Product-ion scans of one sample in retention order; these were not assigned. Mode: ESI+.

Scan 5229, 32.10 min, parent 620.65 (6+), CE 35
Ion m/z	norm. int.
696.18	100.00
580.43	10.63
598.83	7.27
688.91	4.85
813.45	4.71

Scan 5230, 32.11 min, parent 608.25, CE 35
Ion m/z	norm. int.
590.12	100.00
572.24	30.13
283.18	25.12
308.21	11.98
554.04	7.06
265.05	3.48
571.42	3.25

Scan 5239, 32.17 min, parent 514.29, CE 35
Ion m/z	norm. int.
344.28	100.00
367.15	6.27
197.02	5.12

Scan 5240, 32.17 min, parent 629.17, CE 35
Ion m/z	norm. int.
611.10	100.00
593.17	56.30
604.22	8.56
575.25	8.26
491.05	7.08
619.55	4.46
473.18	3.81

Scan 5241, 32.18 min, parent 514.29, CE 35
Ion m/z	norm. int.
345.19	100.00
344.16	56.88
368.20	7.78
196.99	4.55
497.21	3.16

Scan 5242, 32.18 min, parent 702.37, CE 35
Ion m/z	norm. int.
286.14	100.00
666.25	61.72
595.19	42.04
613.31	40.16
684.28	38.57
577.38	26.39
474.21	14.67
399.24	14.60
578.21	12.51
438.25	11.51
417.05	9.52
648.36	8.15
387.24	7.17
496.14	5.85
456.36	5.22
537.32	4.50
657.45	4.02
585.24	3.88
385.11	3.53
380.65	3.46
685.22	3.07

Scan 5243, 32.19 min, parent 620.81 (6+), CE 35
Ion m/z	norm. int.
696.20	100.00
580.37	9.34
598.74	6.05
813.13	4.19
813.81	3.70
688.91	3.36

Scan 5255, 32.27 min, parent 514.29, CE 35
Ion m/z	norm. int.
344.15	100.00
367.11	4.99
197.06	4.07

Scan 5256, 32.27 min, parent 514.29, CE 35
Ion m/z	norm. int.
345.20	100.00
344.14	59.77
368.18	5.67
197.02	4.65

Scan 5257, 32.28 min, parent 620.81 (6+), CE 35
Ion m/z	norm. int.
696.17	100.00
598.98	11.69
580.39	8.38
813.31	7.17
688.97	4.97
625.77	3.80
601.82	3.75

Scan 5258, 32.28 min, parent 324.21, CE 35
Ion m/z	norm. int.
268.14	100.00
212.02	3.32

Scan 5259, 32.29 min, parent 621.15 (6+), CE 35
Ion m/z	norm. int.
696.24	100.00
580.39	9.43
598.85	7.37
612.15	4.22
688.86	3.99
813.15	3.16

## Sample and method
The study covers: Daucus carota, Capsicum annuum, Malus pumila, Brassica oleracea var. italica
Acquired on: LTQ-FT (Thermo Fisher Scientific)
Sample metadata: tissue: fruit; isolate: KDRI2022_SE62_KP008; organism: Capsicum annuum
Title: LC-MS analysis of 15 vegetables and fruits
